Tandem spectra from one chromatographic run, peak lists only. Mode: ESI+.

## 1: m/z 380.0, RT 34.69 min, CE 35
strong (>30%): 312.0

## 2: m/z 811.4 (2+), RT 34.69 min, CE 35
strong (>30%): 680.1 736.4 737.0
medium (5-30%): 665.8 666.7 681.0 722.7 723.6 727.8 788.2 789.0 793.2 801.8 994.5 1065.5 1066.5 1164.6 1165.5 1221.6 1222.6
weak (<5%): 308.2 737.9

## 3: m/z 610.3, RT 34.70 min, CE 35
strong (>30%): 397.3 398.3 448.2
medium (5-30%): 195.2 236.2 365.3 366.3 368.2 436.2 449.3 577.3 578.3
weak (<5%): 369.2 434.2 437.3 592.3

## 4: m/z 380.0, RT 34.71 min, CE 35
strong (>30%): 312.0

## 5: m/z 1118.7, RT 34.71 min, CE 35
strong (>30%): 686.5 916.3 962.5 1028.8 1087.3
medium (5-30%): 366.2 486.2 663.3 666.4 794.4 817.9 836.8 858.7 1082.7 1100.7

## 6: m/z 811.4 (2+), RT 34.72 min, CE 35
strong (>30%): 680.1 736.6
medium (5-30%): 666.1 681.1 722.6 737.5 787.9 788.6 793.3 801.7 1065.5 1164.6 1165.6 1221.6
weak (<5%): 308.3 667.0 723.6 727.6 794.1 1066.5 1222.6

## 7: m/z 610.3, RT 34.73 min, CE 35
strong (>30%): 397.2 448.2
medium (5-30%): 195.1 236.1 365.2 368.3 398.2 436.2 449.2 577.3 578.3
weak (<5%): 366.3 437.3 592.2

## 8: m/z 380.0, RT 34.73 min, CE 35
strong (>30%): 311.9

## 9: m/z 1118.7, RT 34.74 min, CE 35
strong (>30%): 724.7 759.5 836.6 956.3 962.8 1053.6 1057.0 1059.8
medium (5-30%): 500.2 611.3 649.5 794.7 1100.0 1102.0

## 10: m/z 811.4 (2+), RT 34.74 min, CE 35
strong (>30%): 680.2 736.5 737.1
medium (5-30%): 666.2 681.0 722.7 723.5 727.8 737.9 788.5 794.1 801.7 1065.5 1066.4 1164.5 1165.5 1166.5 1221.6 1222.6
weak (<5%): 793.3 994.4 995.4

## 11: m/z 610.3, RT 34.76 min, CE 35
strong (>30%): 397.3 398.4 448.2 449.3
medium (5-30%): 195.1 236.2 365.2 368.3 436.1 437.2 577.2 578.3 592.3
weak (<5%): 174.3 366.2 369.3

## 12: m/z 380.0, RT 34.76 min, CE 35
strong (>30%): 312.0

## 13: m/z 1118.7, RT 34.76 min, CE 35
strong (>30%): 633.6 666.7 776.5 793.9 866.2 909.0 942.2 955.2 990.8 997.0 1091.7
medium (5-30%): 340.4 955.9 971.7

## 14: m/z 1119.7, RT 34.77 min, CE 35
strong (>30%): 691.9 706.3 794.9 811.5 834.3 921.5 957.5 990.4 1061.6 1078.0 1101.4
medium (5-30%): 809.7 993.6 1006.3 1017.4 1019.8 1033.7 1055.6 1092.7

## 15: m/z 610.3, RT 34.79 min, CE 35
strong (>30%): 397.3 448.3
medium (5-30%): 195.1 236.2 365.2 368.1 398.3 436.2 449.2 577.3 578.4
weak (<5%): 366.2 434.2 592.3

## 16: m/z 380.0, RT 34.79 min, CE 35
strong (>30%): 312.0

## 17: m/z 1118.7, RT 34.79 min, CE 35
strong (>30%): 651.3 956.4 1044.8 1085.9 1092.0
medium (5-30%): 794.3 809.6 840.4 1078.7 1100.1

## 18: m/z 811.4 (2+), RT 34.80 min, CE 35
strong (>30%): 680.1 736.7
medium (5-30%): 666.2 681.0 722.7 737.5 788.2 792.9 793.8 1065.4 1164.6 1165.6 1221.6
weak (<5%): 727.7 789.1 801.7 994.5 1066.6 1166.6 1222.5

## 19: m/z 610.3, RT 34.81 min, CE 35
strong (>30%): 397.3 448.2
medium (5-30%): 195.1 236.1 365.2 368.2 398.4 436.2 449.2 577.3 578.4
weak (<5%): 366.2 592.3

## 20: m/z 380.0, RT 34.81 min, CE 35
strong (>30%): 311.9

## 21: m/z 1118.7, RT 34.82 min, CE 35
strong (>30%): 956.3
medium (5-30%): 520.1 656.5 705.8 740.5 791.3 793.3 809.3 928.8 932.7 938.3 1073.6 1082.0 1086.5

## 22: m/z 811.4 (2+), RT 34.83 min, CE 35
strong (>30%): 679.8 680.5 736.3 737.0
medium (5-30%): 666.2 722.9 727.7 738.0 788.1 789.0 793.4 801.7 994.5 1065.5 1066.6 1164.5 1165.6 1166.6 1221.6 1222.7
weak (<5%): 308.3 794.5

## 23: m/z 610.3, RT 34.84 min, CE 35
strong (>30%): 397.2 398.2 448.2 449.2
medium (5-30%): 195.2 236.1 365.2 366.3 368.2 436.2 577.3 578.3
weak (<5%): 369.3 437.3

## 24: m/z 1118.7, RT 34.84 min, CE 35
strong (>30%): 827.4 956.4
medium (5-30%): 412.4 664.5 668.1 794.4 884.6 886.1 921.0 938.3 1008.6 1100.3
weak (<5%): 666.3 1101.7

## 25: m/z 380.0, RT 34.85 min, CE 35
strong (>30%): 312.0

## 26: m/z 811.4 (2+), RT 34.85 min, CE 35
strong (>30%): 679.9 736.6
medium (5-30%): 666.1 680.5 722.6 737.4 788.1 793.1 794.0 801.8 1065.6 1164.6 1165.5 1221.5
weak (<5%): 727.8 788.9 994.4 1066.5 1222.6

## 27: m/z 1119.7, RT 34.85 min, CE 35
strong (>30%): 565.5 793.6 893.4 957.1 958.0 1091.6
medium (5-30%): 493.2 682.3 691.4 706.5 749.7 777.7 794.3 795.1 809.2 827.5 956.0 960.4 964.1 1055.2 1072.9 1101.2

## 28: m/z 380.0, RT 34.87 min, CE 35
strong (>30%): 312.0

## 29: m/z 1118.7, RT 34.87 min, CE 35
strong (>30%): 340.2 647.3 667.5 682.7 794.2 876.0 954.9 956.2 1100.3
medium (5-30%): 722.7 796.2 929.7 937.8 956.8 1082.5 1091.8

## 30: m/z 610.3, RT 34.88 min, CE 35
strong (>30%): 397.2 398.2 448.2
medium (5-30%): 195.1 236.1 365.2 368.3 436.2 437.2 449.2 577.3 578.4
weak (<5%): 174.2 366.3 369.3 592.3

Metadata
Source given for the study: Brassica oleracea var. capitata
MS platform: LTQ-FT (Thermo Fisher Scientific)
This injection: tissue: leaf; cultivar: YR Seisyun; organism: Brassica oleracea var. capitata
Title: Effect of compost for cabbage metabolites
